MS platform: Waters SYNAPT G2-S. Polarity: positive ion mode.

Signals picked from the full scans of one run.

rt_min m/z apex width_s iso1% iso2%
1.26 663.452 4.8e5 13 42 -
1.26 721.504 3.5e5 13 45 10
1.26 701.407 2.0e5 13 - -
1.26 284.294 2.1e4 12 - -
1.26 551.327 2.1e4 26 - -
1.26 430.243 1.5e4 21 - -
1.35 119.086 4.3e4 14 - -
1.35 523.304 3.5e4 25 - -
1.35 489.318 1.1e4 29 - -
1.35 285.221 9.8e3 17 - -
1.35 301.216 8.9e3 14 - -
1.35 303.231 8.9e3 44 - -
1.41 423.330 2.4e5 17 - -
1.41 849.504 1.6e5 21 - -
1.41 385.273 9.9e4 21 - -
1.41 699.406 3.4e4 29 - -
1.41 655.380 3.2e4 33 - -
1.41 133.086 3.2e4 21 - -
1.41 239.149 2.4e4 26 - -
1.41 177.112 2.3e4 26 - -
1.41 611.354 1.7e4 25 - -
1.41 491.296 1.5e4 21 - -
1.41 337.274 9.0e3 17 - -
1.49 660.487 3.8e5 12 - -
1.49 637.390 2.3e5 12 30 12
1.49 345.205 3.1e4 16 - -
1.49 621.416 1.1e4 21 - -
1.55 126.022 1.1e4 25 - -
1.61 332.331 2.7e5 16 21 -
1.61 360.362 3.4e4 16 - -
1.70 844.522 1.1e6 18 - -
1.70 842.506 8.5e4 26 43 -
1.70 795.571 9.8e3 21 - -
1.76 796.523 5.0e5 13 41 23
1.76 822.533 2.0e5 23 35 26
1.76 778.535 1.3e5 23 - -
1.76 792.551 3.9e4 21 - -
1.76 795.510 3.6e4 18 - -
1.85 758.567 4.2e6 13 44 19
1.85 756.551 6.9e5 13 42 -
